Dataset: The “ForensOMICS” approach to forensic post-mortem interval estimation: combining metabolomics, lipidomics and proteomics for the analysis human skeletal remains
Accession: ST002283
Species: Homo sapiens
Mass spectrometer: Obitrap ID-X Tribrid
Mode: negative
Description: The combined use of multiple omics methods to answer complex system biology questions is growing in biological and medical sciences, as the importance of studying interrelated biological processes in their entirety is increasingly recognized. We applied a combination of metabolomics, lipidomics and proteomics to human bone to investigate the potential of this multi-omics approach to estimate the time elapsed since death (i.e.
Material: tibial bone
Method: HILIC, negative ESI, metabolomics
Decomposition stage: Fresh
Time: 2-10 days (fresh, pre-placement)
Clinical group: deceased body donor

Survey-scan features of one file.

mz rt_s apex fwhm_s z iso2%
486.218 101 6.4e4 4 - -
466.191 101 6.3e4 4 - -
585.286 101 6.2e4 7 - -
400.182 101 6.0e4 6 - -
480.207 101 6.0e4 6 - -
482.223 101 5.9e4 7 - -
390.175 101 4.7e4 4 - -
414.198 102 1.9e5 7 - -
396.187 102 1.9e5 7 - -
355.161 102 1.8e5 8 - -
454.229 102 1.7e5 7 - -
440.213 102 1.5e5 8 - -
499.251 102 1.5e5 7 - -
382.208 102 1.4e5 7 - -
357.176 102 1.3e5 8 - -
539.281 102 1.3e5 7 - -
481.240 102 1.3e5 7 - -
408.187 102 1.2e5 4 - -
458.224 102 1.2e5 5 - -
495.256 102 1.1e5 10 - -
438.197 102 1.1e5 7 - -
527.282 102 1.1e5 9 - -
380.975 102 1.1e5 5 - -
483.256 102 1.1e5 10 - -
523.250 102 1.1e5 6 - -
557.292 102 1.1e5 7 - -
511.287 102 1.1e5 9 - -
484.239 102 1.1e5 6 - -
515.281 102 1.0e5 6 - -
422.202 102 9.9e4 7 - -
383.155 102 9.9e4 4 - -
568.272 102 9.8e4 8 - -
458.987 102 9.8e4 4 - -
415.181 102 9.7e4 6 - -
537.230 102 9.5e4 5 - -
355.247 102 9.5e4 6 - -
353.145 102 9.5e4 5 - -
552.277 102 9.2e4 7 - -
445.206 102 9.1e4 7 - -
665.325 102 8.7e4 7 - -
375.216 102 8.3e4 7 - -
390.161 102 8.3e4 4 - -
538.263 102 8.2e4 7 - -
553.297 102 8.1e4 8 - -
494.969 102 7.6e4 3 - -
371.155 102 7.5e4 7 - -
483.293 102 7.3e4 8 - -
447.222 102 7.2e4 7 - -
356.192 102 7.0e4 5 - -
352.220 102 6.8e4 6 - -
473.236 102 6.6e4 10 - -
479.261 102 6.6e4 5 - -
683.370 102 6.6e4 9 - -
549.267 102 6.6e4 7 - -
461.201 102 6.5e4 5 - -
558.290 102 6.4e4 7 - -
572.267 102 6.4e4 7 - -
446.224 102 6.3e4 5 - -
368.156 102 6.2e4 5 - -
356.143 102 6.1e4 2 - -
592.307 102 5.9e4 4 - -
430.193 102 5.2e4 10 - -
809.415 102 4.6e4 6 - -
535.249 102 4.4e4 7 - -
359.192 102 1.5e5 8 - -
509.271 102 1.4e5 10 1 -
444.244 102 1.3e5 6 - -
438.234 102 1.1e5 7 - -
392.974 102 1.1e5 4 - -
569.292 102 1.0e5 8 - -
555.351 102 9.9e4 13 - -
387.187 102 8.5e4 8 - -
396.223 102 8.2e4 9 - -
444.208 102 8.1e4 9 - -
674.313 102 8.0e4 4 - -
381.263 102 7.7e4 7 - -
652.328 102 7.2e4 7 - -
727.461 102 6.8e4 8 - -
491.213 102 6.5e4 4 - -
642.345 102 6.5e4 5 - -
624.335 102 6.2e4 5 - -
594.323 102 6.0e4 4 - -
642.310 102 5.9e4 4 - -
480.244 102 5.6e4 9 - -
405.211 102 4.6e4 11 - -
514.249 102 4.5e4 4 - -
472.239 103 1.3e5 9 - -
562.954 103 1.3e5 5 - -
535.019 103 1.1e5 5 - -
441.196 103 1.1e5 4 - -
566.292 103 1.0e5 8 - -
400.218 103 8.2e4 9 - -
506.987 103 7.5e4 5 - -
451.196 103 7.5e4 11 - -
499.288 103 7.1e4 9 - -
443.212 103 5.8e4 7 - -
388.182 103 5.6e4 6 - -
496.239 103 5.4e4 4 - -
622.318 103 5.3e4 7 - -
497.332 103 4.8e4 7 - -
411.186 103 4.5e4 6 - -
418.193 103 4.0e4 3 - -
426.234 104 2.1e5 6 - -
442.229 104 1.3e5 9 - -
367.160 104 1.2e5 7 - -
466.228 104 1.0e5 5 - -
521.271 104 9.0e4 7 - -
553.335 104 8.5e4 5 - -
381.176 104 8.4e4 7 - -
413.202 104 8.1e4 9 - -
384.223 104 8.1e4 8 - -
555.313 104 8.0e4 8 - -
427.217 104 7.9e4 9 - -
365.181 104 7.9e4 5 - -
610.319 104 7.3e4 8 - -
653.360 104 7.2e4 4 - -
354.176 104 7.1e4 6 - -
354.213 104 6.0e4 8 - -
450.234 104 5.9e4 8 - -
457.227 104 5.7e4 7 - -
567.313 104 5.6e4 4 - -
514.323 104 4.8e4 8 - -
639.344 104 4.7e4 4 - -
389.181 104 4.0e4 5 - -
424.218 104 1.9e5 8 - -
383.192 104 1.5e5 7 - -
412.218 104 1.5e5 10 - -
353.181 104 1.4e5 8 - -
456.245 104 1.4e5 8 - -
401.202 104 1.4e5 7 - -
399.186 104 1.3e5 7 - -
470.260 104 1.2e5 7 - -
370.208 104 1.2e5 8 - -
430.229 104 1.1e5 5 - -
506.288 104 1.0e5 5 - -
416.213 104 1.0e5 9 - -
525.302 104 9.7e4 11 - -
523.287 104 9.6e4 8 - -
398.239 104 9.1e4 7 - -
498.255 104 8.5e4 5 - -
429.233 104 8.3e4 8 - -
500.271 104 7.9e4 8 - -
481.277 104 7.8e4 5 - -
571.308 104 7.6e4 6 - -
429.196 104 7.1e4 5 - -
410.239 104 7.0e4 7 - -
388.171 104 7.0e4 6 - -
395.191 104 6.6e4 10 - -
388.219 104 6.0e4 12 - -
431.212 104 5.7e4 5 - -
360.176 104 5.2e4 5 - -
431.190 104 5.1e4 5 - -
495.292 104 5.1e4 9 - -
408.223 104 5.0e4 5 - -
368.228 104 4.8e4 7 - -
506.259 104 4.8e4 4 - -
391.196 104 4.7e4 10 - -
374.203 104 4.4e4 4 - -
508.304 104 4.3e4 5 - -
401.180 104 4.3e4 4 - -
643.495 104 4.3e4 14 - -
428.250 104 4.2e4 6 - -
411.273 104 4.1e4 5 - -
449.273 105 2.3e5 8 - -
369.176 105 1.6e5 8 - -
371.192 105 1.4e5 7 - -
385.207 105 1.4e5 5 - -
411.201 105 1.1e5 7 - -
387.273 105 1.0e5 7 - -
468.244 105 9.4e4 7 - -
452.249 105 8.8e4 6 - -
486.255 105 8.4e4 7 - -
493.277 105 7.6e4 8 - -
482.260 105 7.1e4 5 - -
536.299 105 6.6e4 2 - -
585.324 105 6.4e4 8 - -
424.254 105 5.8e4 7 - -
402.234 105 5.3e4 4 - -
568.307 105 5.2e4 12 - -
388.206 105 4.1e4 6 - -
370.160 105 3.9e4 4 - -
369.213 105 1.6e5 7 - -
367.197 105 1.3e5 9 - -
440.250 105 1.1e5 7 - -
381.212 105 1.1e5 8 - -
426.270 105 7.9e4 6 - -
361.237 105 7.7e4 11 - -
415.218 105 7.2e4 8 - -
357.213 105 6.0e4 4 - -
527.319 105 5.7e4 8 - -
585.360 105 5.6e4 11 - -
475.270 105 5.5e4 7 - -
579.341 105 5.3e4 4 - -
429.211 105 5.1e4 7 - -
514.287 105 4.8e4 3 - -
423.222 105 4.6e4 9 - -
512.271 105 4.5e4 11 - -
403.195 105 4.3e4 12 - -
464.250 105 4.2e4 4 - -
596.336 105 4.1e4 11 - -
373.207 106 1.2e5 6 - -
458.260 106 1.0e5 7 - -
472.276 106 1.0e5 8 - -
399.223 106 9.3e4 9 - -
414.234 106 6.4e4 8 - -
484.276 106 5.0e4 10 - -
409.207 106 5.0e4 8 - -
398.275 106 4.5e4 7 - -
536.335 106 4.4e4 6 - -
358.197 106 4.1e4 9 - -
355.197 107 2.0e5 9 - -
463.325 107 1.3e5 9 - -
401.239 107 1.2e5 7 - -
397.207 107 1.1e5 7 - -
444.281 107 1.0e5 6 - -
454.265 107 9.6e4 9 - -
413.238 107 9.5e4 7 - -
361.150 107 9.4e4 8 - -
395.228 107 8.1e4 7 - -
537.302 107 7.4e4 9 - -
375.273 107 7.3e4 8 - -
623.450 107 6.7e4 6 - -
387.223 107 6.5e4 5 - -
540.360 107 6.4e4 10 - -
442.266 107 6.4e4 6 - -
610.355 107 6.3e4 12 - -
463.253 107 6.1e4 9 - -
430.265 107 5.9e4 5 - -
622.354 107 5.5e4 2 - -
625.359 107 4.3e4 7 - -
374.191 107 4.2e4 7 - -
358.161 107 4.1e4 7 - -
435.200 107 1.7e5 10 1 -
420.282 107 8.4e4 9 - -
383.228 107 8.3e4 8 - -
496.275 107 6.1e4 9 - -
466.265 107 5.9e4 5 - -
582.320 107 5.8e4 7 - -
425.238 107 5.6e4 6 - -
513.341 107 5.5e4 11 - -
393.189 107 5.2e4 9 - -
613.355 107 5.2e4 8 - -
396.260 107 4.8e4 7 - -
458.877 107 4.6e4 11 - -
437.216 108 1.6e5 9 - -
537.096 108 6.9e4 8 - -
411.223 108 6.1e4 11 - -
377.193 108 5.9e4 7 - -
589.899 108 5.7e4 6 - -
412.255 108 5.6e4 8 - -
571.345 108 5.2e4 6 - -
552.310 108 5.1e4 5 - -
457.264 108 4.7e4 9 - -
390.890 108 4.6e4 3 - -
443.249 108 8.8e4 8 - -
499.236 108 6.3e4 8 - -
413.216 108 5.7e4 11 - -
487.287 108 5.6e4 5 - -
855.064 108 4.8e4 6 - -
695.437 108 4.4e4 6 - -
603.372 108 4.2e4 10 - -
387.201 108 4.0e4 17 - -
415.254 109 1.3e5 7 - -
427.254 109 1.1e5 7 - -
559.022 109 1.0e5 6 - -
377.159 109 7.4e4 6 - -
358.992 109 7.2e4 10 - -
445.243 109 6.0e4 12 - -
441.269 109 5.8e4 6 - -
455.285 109 5.8e4 6 - -
599.339 109 5.7e4 6 - -
525.341 109 5.0e4 16 - -
442.892 109 4.9e4 8 - -
528.302 109 4.8e4 7 - -
583.116 109 2.1e5 5 1 -
515.183 109 1.5e5 5 - -
501.113 109 1.4e5 5 - -
651.103 109 1.3e5 6 1 -
433.126 109 1.3e5 6 - -
397.244 109 1.3e5 8 - -
724.870 109 1.3e5 8 - -
487.001 109 1.2e5 6 - -
369.249 109 1.2e5 6 - -
719.090 109 1.0e5 6 - -
469.108 109 1.0e5 6 - -
787.077 109 8.4e4 6 - -
500.307 109 8.2e4 8 - -
443.285 109 8.1e4 7 - -
557.367 109 8.0e4 15 - -
643.441 109 7.9e4 8 - -
569.100 109 7.6e4 5 - -
395.205 109 7.3e4 11 - -
709.450 109 7.1e4 17 - -
361.198 109 6.7e4 11 - -
498.292 109 6.6e4 7 - -
583.170 109 6.1e4 8 - -
609.360 109 5.4e4 6 - -
395.128 109 5.2e4 5 - -
531.102 109 5.2e4 2 - -
605.083 109 4.8e4 6 - -
510.290 109 4.8e4 6 - -
438.219 109 4.7e4 6 - -
391.210 109 4.4e4 5 - -
583.383 109 4.2e4 9 - -
369.190 109 4.2e4 11 - -
542.317 109 4.0e4 4 - -
566.964 109 4.0e4 21 - -
425.275 109 3.9e4 6 - -
413.157 109 3.9e4 5 - -
468.895 110 2.1e5 6 - -
536.882 110 1.7e5 7 - -
539.357 110 1.6e5 11 - -
447.196 110 1.6e5 7 1 -
401.121 110 1.2e5 6 - -
429.248 110 1.1e5 8 - -
447.258 110 1.0e5 10 - -
377.002 110 9.2e4 6 - -
387.259 110 8.7e4 6 - -
537.341 110 7.0e4 8 - -
375.040 110 6.4e4 8 - -
517.199 110 6.4e4 5 - -
650.866 110 6.2e4 9 - -
429.269 110 6.2e4 5 - -
635.162 110 5.7e4 5 - -
451.228 110 5.3e4 7 - -
423.007 110 5.1e4 11 - -
441.233 110 5.1e4 8 - -
637.088 110 5.0e4 6 - -
493.317 110 4.8e4 9 - -
535.364 110 4.6e4 9 - -
559.000 110 4.4e4 4 - -
411.258 110 4.3e4 10 - -
429.186 110 4.2e4 6 - -
378.917 111 1.6e5 6 - -
514.891 111 1.0e5 8 - -
449.212 111 8.5e4 5 - -
565.333 111 7.3e4 9 - -
499.188 111 6.1e4 10 - -
860.844 111 5.2e4 7 - -
510.879 111 5.1e4 7 - -
403.209 111 5.1e4 9 - -
374.905 111 4.6e4 5 - -
623.342 111 4.4e4 3 - -
585.186 111 4.1e4 7 - -
431.201 111 1.7e5 5 1 -
400.907 111 1.4e5 6 - -
672.856 111 1.2e5 6 - -
383.240 111 1.2e5 8 - -
446.904 111 1.1e5 8 - -
792.857 111 9.0e4 8 - -
363.253 111 9.0e4 9 - -
582.878 111 8.2e4 11 - -
371.206 111 8.1e4 4 - -
740.844 111 8.0e4 6 - -
453.924 111 7.5e4 7 - -
385.244 111 7.1e4 6 - -
583.345 111 6.4e4 9 - -
567.175 111 5.7e4 5 - -
397.280 111 5.6e4 5 - -
433.185 111 5.0e4 9 - -
703.149 111 4.5e4 6 - -
519.214 111 4.2e4 5 - -
604.869 112 1.5e5 7 - -
440.996 112 1.4e5 7 - -
373.221 112 7.5e4 14 - -
808.831 112 6.3e4 5 - -
421.185 112 4.6e4 12 - -
429.152 112 4.0e4 9 - -
387.214 112 5.6e4 16 - -
374.044 114 9.6e4 9 - -
801.093 114 6.0e4 8 - -
869.080 114 5.2e4 5 - -
417.218 114 4.4e4 6 - -
661.382 114 4.2e4 6 - -
477.131 114 4.1e4 5 - -
485.277 114 1.8e5 9 1 -
361.165 114 1.4e5 7 - -
529.303 114 1.3e5 10 1 -
597.132 114 1.2e5 9 - -
665.119 114 9.3e4 9 1 -
573.329 114 8.3e4 7 - -
733.106 114 7.5e4 6 - -
771.542 114 7.4e4 6 - -
673.355 114 5.6e4 4 - -
409.144 114 4.3e4 8 - -
980.976 114 4.3e4 6 - -
607.456 114 4.0e4 19 - -
527.268 115 6.5e4 10 - -
491.322 115 5.3e4 10 1 -
389.216 115 4.6e4 14 - -
545.118 115 4.2e4 8 - -
529.145 115 2.2e5 9 1 -
395.242 115 1.4e5 6 1 -
433.010 115 8.0e4 14 - -
359.186 115 6.5e4 11 - -
651.374 115 6.0e4 4 - -
593.349 115 5.1e4 4 - -
623.473 115 4.2e4 7 1 -
365.268 115 3.9e4 9 - -
657.457 116 1.6e5 5 1 -
